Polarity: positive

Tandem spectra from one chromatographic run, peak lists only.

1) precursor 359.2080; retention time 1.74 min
77.0445 (9), 79.0574 (16), 91.0581 (4), 95.0613 (6), 97.0797 (54), 103.0577 (61), 107.0535 (20), 108.0557 (5), 109.0815 (10), 110.0885 (9), 123.0968 (5), 125.0730 (5), 129.0755 (5), 131.0538 (19), 149.0498 (9), 153.0693 (8), 156.0876 (9), 165.1464 (9), 167.0849 (8), 168.0874 (14), 194.0719 (5), 199.1292 (8), 211.1509 (100), 212.1518 (16), 245.1360 (27), 246.1384 (7), 264.9832 (5), 359.2051 (92)

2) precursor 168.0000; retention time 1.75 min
65.0439 (11), 72.9412 (5), 77.0448 (14), 78.0482 (7), 90.0391 (8), 92.0552 (16), 97.0112 (6), 101.0404 (6), 106.9974 (9), 108.0068 (22), 109.0159 (53), 110.0213 (14), 110.0375 (6), 113.0447 (5), 115.0571 (28), 116.0626 (7), 124.0261 (36), 126.0542 (7), 127.0536 (8), 128.0643 (18), 135.0201 (100), 136.0270 (45), 136.0383 (14), 139.0620 (10), 140.0554 (8), 152.0673 (6), 165.0848 (7), 167.9985 (39)

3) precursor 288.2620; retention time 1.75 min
70.0696 (8), 74.0656 (8), 79.0591 (11), 88.0784 (100), 91.0593 (20), 93.0726 (8), 95.0890 (7), 105.0368 (8), 105.0757 (13), 106.0682 (8), 115.0579 (10), 116.0578 (10), 117.0610 (7), 117.0709 (9), 120.0878 (7), 129.0758 (9), 131.0506 (9), 132.0468 (15), 133.8822 (11), 140.0552 (12), 142.0789 (14), 144.0523 (9), 144.0857 (16), 146.0982 (15), 154.0818 (9), 168.0775 (23), 182.0661 (16), 212.8797 (10)

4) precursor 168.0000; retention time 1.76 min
90.0366 (6), 91.0457 (9), 92.0541 (3), 93.0483 (3), 106.9963 (4), 108.0057 (17), 109.0022 (4), 109.0137 (26), 109.0678 (2), 110.0233 (4), 110.0801 (2), 115.0599 (16), 116.0646 (3), 124.0274 (8), 125.0344 (2), 127.0475 (2), 127.0597 (5), 135.0202 (100), 136.0116 (12), 136.0252 (36), 137.0290 (4), 138.0398 (6), 139.0575 (6), 140.0614 (4), 151.0511 (3), 152.0723 (5), 165.0766 (4), 167.9971 (9)

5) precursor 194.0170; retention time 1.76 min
72.9422 (10), 80.0542 (9), 81.0709 (7), 91.0589 (11), 92.0529 (13), 102.0398 (29), 105.0707 (7), 107.0573 (9), 108.0087 (39), 109.0134 (36), 109.0826 (10), 115.0605 (16), 115.1386 (9), 122.0087 (32), 124.0271 (9), 128.0636 (23), 132.9987 (14), 135.0201 (17), 136.0247 (45), 137.0811 (10), 148.0324 (15), 152.0643 (17), 152.1016 (9), 165.9836 (100), 166.9889 (14), 167.9969 (8), 168.9971 (9), 194.0140 (38)

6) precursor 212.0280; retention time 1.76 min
77.0432 (2), 80.0519 (2), 92.0528 (10), 102.0359 (3), 108.0068 (11), 109.0142 (21), 110.0210 (7), 111.0103 (1), 122.0106 (6), 124.0258 (21), 133.0036 (1), 134.0122 (1), 135.0186 (73), 136.0259 (39), 137.0117 (2), 137.0308 (3), 138.9728 (1), 140.0557 (2), 140.9891 (2), 149.0319 (1), 160.0270 (1), 165.9833 (25), 166.9890 (4), 167.0674 (2), 167.9995 (100), 169.0021 (7), 169.9952 (6), 194.0164 (4)

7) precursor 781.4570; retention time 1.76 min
70.0684 (22), 84.0468 (6), 86.1002 (7), 102.0605 (9), 115.0917 (32), 119.0549 (4), 136.0809 (42), 140.1116 (51), 141.1113 (6), 154.1308 (4), 185.1347 (100), 186.1370 (9), 198.1276 (8), 199.1473 (5), 201.1135 (4), 203.0862 (5), 226.1248 (20), 247.1155 (7), 249.1702 (3), 274.1273 (4), 282.2886 (5), 296.1660 (11), 314.1913 (4), 344.1735 (4), 560.4172 (4), 578.4295 (6), 579.4274 (4), 620.3251 (3)

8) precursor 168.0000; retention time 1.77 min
65.0433 (3), 68.9848 (4), 77.0426 (15), 80.0522 (7), 91.0444 (4), 92.0537 (10), 96.9686 (4), 108.0057 (15), 109.0157 (26), 110.0243 (9), 113.0444 (6), 115.0559 (13), 124.0285 (17), 125.0283 (4), 127.0609 (11), 134.0060 (7), 135.0179 (100), 136.0219 (24), 137.0109 (10), 138.0243 (4), 139.0587 (5), 140.0679 (5), 151.0569 (5), 152.0667 (7), 153.0727 (4), 165.0767 (6), 166.0730 (4), 168.0009 (15)

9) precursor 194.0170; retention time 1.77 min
89.0412 (5), 91.0605 (9), 102.0388 (11), 105.0758 (8), 107.0542 (21), 107.0731 (8), 108.0071 (32), 108.0855 (4), 109.0120 (7), 109.0804 (8), 122.0112 (31), 123.0983 (4), 124.0122 (6), 124.1181 (4), 133.1023 (4), 135.0209 (22), 136.0262 (19), 138.9588 (15), 140.0689 (10), 148.0328 (5), 164.0700 (5), 165.0761 (16), 165.9834 (100), 166.9814 (5), 167.9879 (8), 170.0624 (6), 178.0855 (6), 194.0194 (10)

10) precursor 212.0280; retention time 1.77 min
65.0422 (1), 77.0423 (2), 80.0556 (2), 91.0454 (2), 92.0537 (9), 102.0379 (5), 108.0074 (8), 109.0147 (21), 110.0221 (6), 122.0114 (5), 123.0182 (1), 124.0255 (25), 125.0298 (2), 134.0063 (1), 135.0182 (77), 136.0255 (41), 137.0176 (2), 137.0313 (2), 138.9713 (2), 140.0571 (2), 140.9869 (1), 160.0242 (1), 165.9845 (25), 166.9866 (3), 167.9988 (100), 169.0006 (5), 169.9960 (7), 194.0177 (6)

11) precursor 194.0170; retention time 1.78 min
93.0578 (12), 102.0360 (29), 105.0491 (16), 105.0752 (31), 107.0548 (29), 108.0092 (14), 110.0195 (9), 115.0637 (12), 117.0586 (17), 122.0131 (18), 123.0181 (10), 123.0963 (36), 135.0192 (19), 135.0509 (10), 136.0236 (24), 137.0155 (22), 137.0854 (11), 138.9624 (12), 138.9775 (25), 154.0837 (10), 163.0623 (9), 163.0913 (11), 164.0706 (12), 165.9844 (100), 166.9919 (16), 168.0005 (14), 179.0849 (21), 194.0181 (31)

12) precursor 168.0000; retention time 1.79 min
65.0421 (19), 71.9399 (5), 77.0434 (21), 80.0547 (7), 81.9916 (7), 85.9386 (5), 90.0353 (6), 92.0508 (9), 108.0082 (25), 109.0147 (39), 110.0213 (17), 115.0544 (13), 124.0248 (14), 127.0624 (12), 128.0670 (12), 129.0715 (5), 135.0184 (100), 136.0247 (51), 137.0215 (7), 139.0575 (8), 141.0693 (7), 151.0664 (5), 152.0645 (12), 153.0745 (14), 154.0647 (15), 165.0690 (6), 166.0674 (6), 167.9979 (32)

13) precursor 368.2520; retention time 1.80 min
79.0558 (48), 81.0747 (20), 91.0599 (77), 93.0738 (34), 95.0878 (46), 105.0758 (45), 117.0750 (27), 119.0895 (34), 124.0447 (17), 128.0662 (19), 129.0737 (58), 130.0767 (43), 141.0735 (40), 142.0533 (100), 143.0882 (38), 155.0885 (34), 166.0778 (24), 167.0923 (50), 181.1074 (53), 183.1252 (33), 209.8796 (18), 213.0554 (20), 222.1044 (28), 287.8569 (36), 289.8482 (41), 290.8528 (28), 291.8399 (26), 306.2452 (18)

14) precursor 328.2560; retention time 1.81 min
67.0608 (2), 69.0754 (4), 74.0639 (30), 79.0582 (10), 81.0714 (9), 83.0908 (5), 84.0495 (5), 91.0567 (4), 93.0742 (4), 95.0897 (11), 97.0712 (4), 97.1053 (3), 102.0588 (37), 105.0731 (2), 109.1011 (3), 119.0912 (3), 120.0702 (25), 121.1058 (6), 136.0682 (12), 209.8810 (100), 210.8817 (13), 211.8765 (6), 212.8785 (4), 216.9378 (6), 227.8922 (35), 228.8954 (5), 229.8881 (7), 245.8976 (3)

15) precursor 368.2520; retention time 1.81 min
91.0603 (100), 103.0609 (18), 105.0718 (35), 117.0714 (36), 119.0922 (57), 120.0681 (22), 128.0639 (35), 129.0735 (59), 130.0718 (25), 131.0886 (58), 141.0747 (33), 142.0519 (49), 142.0781 (26), 143.0885 (19), 154.0797 (20), 155.0879 (78), 157.1055 (25), 165.0760 (44), 167.0905 (22), 168.0970 (19), 179.0887 (21), 181.0933 (37), 181.1043 (36), 182.1148 (20), 195.1254 (26), 214.0626 (20), 287.8549 (60), 324.3264 (31)

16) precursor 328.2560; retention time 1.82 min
56.0513 (3), 69.0725 (5), 74.0640 (27), 77.0427 (3), 79.0554 (6), 81.0764 (3), 83.0914 (5), 84.0516 (4), 86.1002 (2), 91.0578 (7), 93.0744 (4), 95.0889 (6), 102.0594 (30), 109.1031 (4), 116.0700 (2), 120.0699 (23), 121.1067 (4), 130.0535 (3), 136.0677 (10), 141.9831 (2), 194.0508 (2), 209.8802 (100), 210.8805 (14), 211.8783 (8), 227.8911 (43), 228.8914 (4), 229.8820 (3), 245.9004 (6)

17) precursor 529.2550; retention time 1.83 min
69.0727 (2), 91.0576 (4), 93.0759 (6), 117.0722 (4), 119.0512 (2), 119.0883 (3), 129.0724 (9), 131.0869 (3), 134.1675 (3), 138.0629 (3), 147.0822 (3), 156.9894 (2), 172.1411 (3), 203.1308 (3), 213.1055 (2), 215.0764 (6), 259.1063 (17), 261.1593 (4), 305.0627 (3), 336.2205 (3), 381.2086 (5), 393.0811 (3), 399.1528 (2), 407.2336 (14), 408.2272 (4), 425.2392 (100), 426.2466 (17), 443.3820 (3)

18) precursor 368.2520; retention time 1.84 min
84.0394 (28), 91.0573 (100), 93.0741 (50), 95.0911 (24), 105.0743 (30), 107.0592 (25), 115.0598 (70), 116.0605 (28), 117.0730 (60), 119.0869 (25), 128.0644 (34), 129.0718 (24), 131.0909 (35), 133.0703 (29), 141.0716 (46), 142.0555 (28), 143.0865 (35), 153.0741 (31), 165.0778 (50), 166.0822 (37), 167.0903 (71), 169.1042 (37), 170.1114 (25), 181.1085 (59), 193.1069 (30), 287.8576 (54), 289.8521 (27), 291.8396 (45)

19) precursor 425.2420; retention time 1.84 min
77.0417 (11), 86.1003 (17), 91.0579 (16), 95.0902 (38), 107.0888 (10), 120.0847 (21), 129.0715 (20), 130.0676 (13), 133.1049 (17), 135.1158 (11), 139.1361 (11), 150.1123 (14), 159.1277 (12), 162.1385 (10), 168.0877 (12), 169.0199 (10), 173.1358 (10), 198.0979 (15), 208.9864 (14), 209.1398 (17), 211.1087 (17), 237.0712 (17), 249.0249 (24), 263.0358 (16), 305.0851 (100), 323.1039 (10), 350.8155 (15), 425.2414 (26)

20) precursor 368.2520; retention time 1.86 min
77.0430 (45), 91.0622 (67), 105.0744 (77), 115.0558 (39), 116.0640 (31), 117.0726 (37), 128.0646 (65), 129.0710 (89), 130.0720 (46), 131.0861 (74), 141.0726 (47), 142.0528 (81), 143.0866 (55), 155.0927 (100), 157.1064 (48), 167.0873 (47), 172.1232 (34), 179.0852 (67), 181.1073 (48), 198.1487 (33), 209.1414 (30), 222.1037 (49), 224.1436 (39), 269.8547 (29), 270.8538 (32), 287.8609 (67), 291.8457 (38), 350.2446 (33)

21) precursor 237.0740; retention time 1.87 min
103.0585 (18), 115.0606 (14), 118.0652 (28), 119.0783 (23), 120.0844 (12), 121.0804 (21), 122.0832 (14), 123.0994 (12), 124.9973 (11), 128.0544 (20), 130.0739 (13), 132.8992 (26), 132.9070 (14), 133.9166 (25), 137.0981 (10), 139.0973 (15), 141.0729 (17), 149.9061 (10), 150.9176 (17), 152.0569 (44), 154.0629 (9), 156.9049 (10), 167.9299 (13), 172.0238 (18), 179.0669 (100), 185.1006 (12), 200.9081 (14), 206.0762 (65)

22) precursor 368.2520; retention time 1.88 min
91.0582 (84), 93.0743 (60), 95.0915 (47), 105.0728 (83), 107.0541 (32), 127.0606 (31), 128.0648 (35), 129.0738 (100), 131.0897 (64), 133.0668 (32), 134.1000 (43), 135.1107 (47), 142.0517 (100), 143.0925 (64), 144.0917 (47), 154.0775 (36), 165.0756 (41), 166.0798 (51), 167.0924 (32), 169.1062 (57), 169.2012 (33), 181.1032 (63), 270.8512 (85), 285.8559 (32), 287.8644 (45), 289.8491 (64), 291.8409 (33), 309.8581 (33)

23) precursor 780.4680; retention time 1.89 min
70.0684 (12), 72.0854 (5), 84.0476 (10), 84.0843 (14), 86.0976 (9), 91.0559 (6), 101.0763 (4), 102.0606 (9), 115.0912 (22), 119.0537 (7), 136.0810 (32), 140.1082 (5), 153.1446 (18), 154.1279 (65), 198.1285 (9), 199.1505 (100), 200.1528 (8), 226.1266 (39), 246.1349 (5), 247.1142 (7), 249.1651 (5), 264.1418 (4), 274.1273 (5), 310.1833 (11), 445.2488 (4), 556.2750 (4), 566.4189 (5), 729.4998 (4)

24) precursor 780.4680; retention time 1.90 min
70.0700 (31), 84.0487 (7), 84.0851 (28), 86.1014 (15), 102.0608 (11), 115.0921 (25), 136.0804 (36), 153.1439 (14), 154.1275 (68), 155.1308 (8), 183.1134 (6), 198.1338 (19), 199.1507 (100), 200.1471 (11), 202.0922 (7), 226.1277 (37), 246.1333 (6), 247.1247 (7), 249.1709 (9), 310.1861 (16), 434.1232 (8), 548.4172 (10), 566.4264 (11), 619.3531 (6), 634.3527 (6), 638.3768 (7), 717.4370 (6), 729.5120 (6)

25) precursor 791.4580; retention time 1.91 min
70.0689 (10), 84.0479 (52), 84.0838 (20), 86.0978 (10), 102.0592 (50), 115.0925 (23), 136.0832 (40), 136.1176 (12), 153.1416 (28), 154.1286 (100), 199.1548 (61), 226.1222 (26), 319.1808 (11), 482.2448 (17), 550.2955 (11), 595.3375 (12), 598.8217 (11), 607.8190 (39), 608.3271 (25), 608.8127 (12), 653.3920 (19), 659.3344 (10), 663.8423 (18), 742.4304 (13), 758.3983 (14), 782.4420 (11), 782.9401 (14), 791.4572 (47)

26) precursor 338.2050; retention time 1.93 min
116.0650 (28), 119.0753 (13), 120.0898 (21), 122.0025 (13), 124.0440 (17), 130.0711 (19), 131.0917 (17), 141.0867 (33), 142.0503 (38), 145.1066 (27), 146.1015 (25), 151.0932 (25), 154.1314 (17), 158.9563 (16), 169.1035 (19), 170.0011 (39), 173.1029 (18), 179.0888 (18), 183.0596 (100), 195.0879 (14), 197.0780 (15), 201.0728 (18), 207.0214 (15), 234.1147 (19), 235.1624 (15), 237.1581 (14), 258.9107 (47), 308.8359 (14)

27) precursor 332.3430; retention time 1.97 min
122.1063 (1), 136.0659 (2), 198.9290 (2), 240.2751 (100), 240.8962 (1), 241.2790 (19), 242.2845 (1), 278.8945 (3)

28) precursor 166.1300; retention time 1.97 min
77.0398 (7), 80.0542 (12), 80.0642 (4), 81.0694 (4), 83.9335 (6), 92.0546 (7), 93.0613 (29), 93.0796 (10), 94.0704 (100), 95.0781 (11), 95.0881 (4), 96.0848 (15), 96.9700 (6), 99.0160 (5), 106.0678 (6), 108.0584 (7), 108.0849 (55), 109.0905 (13), 113.0415 (10), 115.0583 (6), 122.1038 (15), 127.0628 (4), 139.0474 (8), 139.0620 (6), 140.0494 (4), 152.0691 (5), 154.0710 (6), 164.0676 (4)

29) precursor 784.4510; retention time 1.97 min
70.0692 (10), 84.0479 (36), 86.1013 (8), 102.0592 (76), 136.0806 (36), 140.1116 (65), 141.1178 (8), 185.1356 (100), 186.1358 (14), 209.0967 (6), 246.1315 (6), 296.1689 (8), 319.1773 (10), 443.2460 (6), 462.7373 (6), 482.2507 (7), 483.2560 (12), 528.2520 (6), 543.3030 (8), 595.3359 (18), 596.3306 (6), 600.8100 (7), 624.3222 (7), 672.3241 (7), 758.3835 (7), 759.4092 (6), 775.4448 (7), 784.4435 (11)

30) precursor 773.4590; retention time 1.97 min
70.0687 (17), 84.0483 (10), 86.1008 (3), 102.0603 (7), 115.0920 (19), 129.0714 (3), 136.0811 (24), 139.1279 (3), 140.1122 (50), 141.1149 (3), 185.1351 (100), 186.1416 (11), 198.1317 (11), 226.1265 (24), 227.1258 (5), 246.1318 (3), 247.1153 (7), 249.1639 (11), 264.1432 (3), 274.1236 (4), 296.1711 (9), 389.1929 (5), 534.4017 (20), 535.4097 (4), 536.4140 (4), 552.4118 (3), 620.3220 (3), 715.4868 (5)

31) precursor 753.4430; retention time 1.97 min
70.0686 (40), 84.0477 (64), 102.0596 (79), 115.0912 (17), 140.1124 (83), 141.1150 (13), 153.1053 (9), 185.1327 (100), 186.1376 (11), 209.1236 (17), 237.2331 (13), 330.1949 (10), 370.1396 (10), 404.2435 (15), 447.2815 (9), 496.2560 (9), 504.2841 (10), 504.7810 (16), 517.3257 (27), 518.2689 (15), 518.3108 (11), 531.8304 (10), 557.2529 (11), 637.8515 (9), 640.3642 (9), 641.3593 (15), 680.3885 (24), 744.4512 (9)

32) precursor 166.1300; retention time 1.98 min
72.9367 (14), 77.0408 (9), 79.0573 (22), 80.0536 (32), 80.0660 (6), 83.9325 (13), 91.0546 (10), 93.0621 (10), 94.0683 (100), 95.0760 (22), 96.0840 (11), 96.9621 (12), 101.1377 (14), 105.0736 (4), 107.0766 (9), 108.0856 (75), 109.0880 (17), 110.1005 (4), 115.0567 (18), 122.1026 (37), 123.1132 (6), 127.0584 (7), 127.0715 (5), 139.0568 (26), 141.0613 (7), 152.0664 (20), 153.0766 (14), 164.0674 (6)

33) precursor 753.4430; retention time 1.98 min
70.0692 (14), 84.0486 (46), 86.0995 (23), 88.0796 (9), 102.0601 (63), 135.0882 (9), 140.1123 (100), 185.1340 (89), 186.1380 (9), 216.0969 (18), 226.1281 (14), 237.2300 (10), 254.2567 (14), 278.1545 (9), 291.1458 (10), 313.1751 (12), 404.2344 (18), 461.7174 (9), 487.2526 (10), 518.2676 (19), 518.7653 (21), 539.2942 (11), 590.3721 (9), 626.3279 (9), 639.2852 (13), 640.3514 (10), 681.3963 (14), 753.4471 (10)

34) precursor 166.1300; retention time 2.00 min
77.0413 (21), 80.0525 (58), 81.0618 (27), 93.0628 (27), 94.0692 (100), 95.0787 (21), 96.0513 (20), 96.0818 (38), 96.9673 (48), 101.0459 (18), 103.0579 (22), 105.0742 (18), 107.0775 (31), 108.0843 (93), 115.0613 (78), 122.0980 (52), 123.1129 (32), 127.0579 (20), 127.0671 (17), 128.0659 (22), 132.0844 (25), 136.0580 (15), 139.0605 (37), 140.0602 (27), 146.0996 (18), 150.0496 (26), 163.0599 (66), 166.1279 (36)

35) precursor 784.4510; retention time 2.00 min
70.0693 (22), 72.0847 (8), 84.0489 (48), 86.0998 (12), 91.0544 (9), 95.0854 (7), 102.0593 (79), 115.0936 (10), 136.0809 (31), 140.1123 (100), 141.1152 (9), 167.1229 (14), 185.1358 (82), 186.1346 (10), 226.1267 (17), 296.1601 (10), 351.1049 (7), 437.1776 (7), 482.2552 (19), 557.2747 (19), 595.3293 (19), 596.3472 (8), 600.8144 (9), 639.3005 (11), 646.8745 (12), 660.3388 (8), 758.3936 (8), 775.9511 (15)

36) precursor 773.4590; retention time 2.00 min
70.0684 (23), 84.0469 (5), 86.0992 (9), 91.0599 (4), 102.0605 (7), 115.0908 (29), 116.0945 (4), 119.0533 (4), 136.0811 (30), 140.1114 (65), 167.1241 (4), 185.1346 (100), 186.1392 (9), 198.1305 (5), 226.1257 (25), 227.1299 (4), 233.1362 (5), 247.1153 (5), 249.1665 (10), 264.1491 (4), 274.1264 (6), 296.1710 (9), 457.2563 (3), 523.2632 (4), 534.4023 (11), 535.4008 (4), 620.3143 (4), 715.4844 (4)

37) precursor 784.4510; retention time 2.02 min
70.0688 (42), 84.0484 (47), 84.0833 (10), 86.1003 (31), 102.0584 (72), 115.0935 (17), 136.0815 (48), 139.1222 (9), 140.1128 (100), 167.1231 (13), 185.1330 (84), 186.1376 (13), 226.1293 (19), 264.1425 (10), 352.2263 (15), 423.2076 (15), 530.2806 (10), 563.2674 (11), 586.2885 (12), 595.3403 (20), 600.8209 (15), 601.3018 (17), 705.2391 (10), 784.4460 (16)

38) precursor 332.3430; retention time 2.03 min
65.0415 (1), 91.0583 (100), 92.0621 (6), 96.0516 (1), 119.0418 (2), 120.0791 (2), 122.1082 (2), 136.0657 (17), 144.0867 (1), 145.0704 (1), 158.1046 (1), 170.9191 (1), 185.1420 (1), 205.0885 (2), 212.8691 (1), 229.8809 (1), 240.2756 (18), 241.2754 (1), 278.8903 (4), 332.3409 (3)

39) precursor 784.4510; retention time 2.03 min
70.0703 (11), 84.0497 (43), 102.0588 (43), 136.0823 (37), 140.1122 (68), 141.1174 (10), 183.1487 (20), 185.1348 (100), 186.1430 (8), 251.1624 (8), 255.2632 (10), 296.1658 (14), 319.1936 (16), 450.3145 (19), 457.2603 (9), 458.3925 (8), 476.2021 (9), 482.2649 (16), 562.2839 (9), 588.2715 (8), 590.8615 (10), 595.3435 (15), 614.5500 (9), 646.3841 (14), 646.8745 (14), 669.2347 (16), 710.4529 (13), 754.4557 (8)

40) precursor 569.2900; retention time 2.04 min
91.0598 (2), 107.0595 (2), 108.0588 (3), 120.0842 (2), 135.0848 (13), 136.0889 (3), 157.1029 (5), 171.0881 (2), 185.0488 (6), 186.1085 (3), 201.0442 (13), 201.1350 (5), 203.0605 (15), 210.0302 (2), 210.1299 (2), 213.1023 (4), 229.8965 (2), 272.1654 (3), 379.1853 (31), 380.1875 (4), 389.1944 (4), 389.2155 (17), 390.2276 (2), 391.2356 (35), 392.2301 (5), 416.1026 (2), 431.1429 (3), 569.2880 (100)

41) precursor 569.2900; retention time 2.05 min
91.0558 (3), 95.0646 (4), 105.0766 (2), 107.0517 (4), 120.0476 (3), 121.0728 (2), 133.0843 (3), 135.0837 (8), 136.0866 (16), 146.1086 (2), 162.1002 (2), 169.1052 (3), 185.0490 (4), 201.0417 (13), 203.0582 (22), 213.0936 (5), 231.0526 (3), 348.2685 (2), 379.1826 (36), 380.1867 (6), 389.2173 (6), 390.0833 (3), 390.2231 (4), 391.2375 (32), 392.0950 (3), 392.2375 (6), 396.1052 (4), 569.2878 (100)

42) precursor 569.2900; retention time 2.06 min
91.0605 (5), 95.0649 (23), 96.0650 (6), 135.0864 (10), 136.1136 (4), 155.0871 (3), 166.0902 (8), 182.1219 (3), 185.0349 (8), 185.0471 (4), 201.0420 (16), 203.0611 (10), 211.1021 (8), 211.1835 (3), 227.1505 (3), 297.2283 (4), 362.2300 (4), 363.2055 (3), 374.2177 (5), 376.0774 (5), 379.1848 (7), 380.1943 (3), 389.2261 (4), 391.2354 (25), 392.2327 (8), 429.1382 (5), 452.8170 (7), 569.2868 (100)

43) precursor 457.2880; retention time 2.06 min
105.0729 (3), 109.0686 (1), 111.0861 (2), 129.0712 (2), 143.0797 (2), 146.0683 (1), 155.0878 (4), 157.1017 (3), 166.1278 (2), 167.0648 (3), 168.0875 (2), 172.1297 (1), 184.1204 (5), 185.0524 (3), 193.0679 (1), 196.1010 (1), 201.1274 (2), 203.0552 (13), 204.0651 (1), 227.1023 (2), 239.0811 (1), 256.2069 (2), 260.1254 (1), 262.9885 (1), 331.8161 (1), 342.0077 (1), 351.9493 (2), 457.2899 (100)

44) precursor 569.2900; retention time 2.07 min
93.0729 (6), 95.0657 (32), 96.0694 (6), 105.0743 (4), 121.1040 (4), 133.0696 (4), 182.0676 (4), 185.0493 (4), 185.0831 (6), 201.0427 (12), 203.0587 (14), 213.0919 (6), 225.1618 (7), 229.0964 (4), 279.1881 (4), 367.0701 (4), 376.0710 (15), 377.0769 (5), 379.1847 (11), 380.1804 (32), 389.2312 (9), 391.2372 (25), 392.0964 (7), 403.1628 (6), 407.2269 (13), 408.2324 (5), 525.3127 (4), 569.2879 (100)

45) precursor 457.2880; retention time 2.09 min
86.1000 (9), 91.0569 (9), 95.0879 (6), 107.0551 (11), 118.0665 (8), 119.0916 (7), 122.1062 (5), 129.0716 (12), 131.0957 (6), 135.0838 (15), 143.0874 (6), 155.0976 (8), 159.0902 (10), 165.1472 (5), 182.0932 (5), 184.1273 (7), 191.0735 (5), 203.0585 (14), 229.0965 (5), 231.2280 (9), 247.1321 (7), 283.0974 (5), 288.9089 (6), 294.1555 (7), 295.2172 (5), 297.1341 (6), 297.2141 (6), 457.2945 (100)

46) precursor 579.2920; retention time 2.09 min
91.0571 (2), 138.0583 (21), 163.1049 (2), 168.0929 (3), 181.1114 (2), 182.1260 (3), 188.0761 (8), 192.1033 (5), 217.1065 (5), 224.2066 (3), 235.1127 (37), 237.1293 (3), 238.1139 (8), 242.1596 (3), 251.1460 (3), 285.1287 (5), 335.1667 (63), 336.1725 (10), 337.1636 (3), 382.1841 (12), 383.1836 (2), 386.2203 (4), 431.2392 (3), 432.2215 (100), 433.2211 (27), 485.7821 (4), 533.2689 (2), 579.2978 (44)

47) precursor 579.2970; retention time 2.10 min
70.0670 (6), 96.0458 (2), 108.0855 (3), 138.0553 (15), 182.1236 (3), 183.1227 (3), 188.0735 (6), 192.1056 (6), 193.1478 (2), 209.1175 (3), 233.1327 (3), 235.1112 (24), 238.1117 (9), 285.1356 (4), 335.1667 (74), 336.1723 (10), 336.3362 (2), 346.0347 (3), 382.1049 (2), 382.1791 (23), 383.1972 (3), 386.2200 (4), 409.0504 (2), 431.2303 (3), 432.2249 (100), 433.2222 (21), 434.7802 (3), 579.2961 (36)

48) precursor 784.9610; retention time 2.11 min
84.0495 (33), 102.0601 (39), 136.0803 (35), 137.0739 (18), 137.1055 (11), 139.1270 (12), 140.1125 (55), 141.1136 (9), 167.1274 (12), 183.1479 (10), 183.1617 (16), 185.1362 (100), 186.1342 (12), 198.0932 (7), 209.1290 (9), 221.1218 (16), 233.1363 (10), 254.2553 (22), 281.1446 (12), 542.3027 (8), 551.3598 (10), 593.8335 (7), 622.2856 (10), 648.8383 (7), 698.3665 (8), 766.3707 (8), 766.5273 (7), 784.9630 (26)

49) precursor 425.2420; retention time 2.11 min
95.0865 (11), 103.0545 (11), 105.0347 (10), 115.0531 (11), 119.0505 (19), 130.0613 (16), 134.0380 (11), 134.1618 (15), 149.0633 (17), 155.0904 (11), 161.0988 (12), 167.0708 (16), 168.0695 (33), 213.0698 (10), 223.0036 (10), 236.9291 (14), 245.1255 (17), 246.1158 (20), 259.1025 (27), 259.1391 (28), 260.1004 (10), 313.1762 (10), 347.8266 (10), 347.8602 (15), 362.1717 (16), 376.0638 (17), 389.2225 (27), 425.2434 (100)

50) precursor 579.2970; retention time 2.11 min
70.0701 (5), 82.0611 (3), 120.0855 (3), 138.0548 (16), 143.0842 (4), 157.1052 (4), 172.0985 (3), 182.1221 (5), 189.0931 (3), 192.1066 (3), 210.0318 (3), 217.1016 (4), 226.1313 (3), 235.1148 (35), 236.1173 (4), 238.1147 (7), 249.1400 (5), 285.1278 (4), 317.1584 (4), 335.1694 (52), 336.1741 (9), 364.1741 (3), 382.1806 (18), 383.1848 (4), 385.9433 (3), 407.2549 (3), 432.2237 (100), 433.2240 (17)

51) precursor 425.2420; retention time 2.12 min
130.0712 (22), 136.0746 (12), 140.9714 (13), 146.0654 (10), 157.0689 (11), 163.0722 (34), 167.0657 (32), 175.1154 (10), 195.0614 (25), 198.0011 (11), 199.0971 (11), 217.1273 (11), 219.1103 (12), 228.1127 (13), 229.9218 (15), 244.1002 (12), 246.1272 (16), 259.0999 (74), 259.1405 (20), 264.8016 (30), 266.1400 (12), 293.2232 (13), 298.1833 (10), 315.1449 (15), 347.8286 (11), 362.1773 (14), 409.2311 (10), 425.2402 (100)
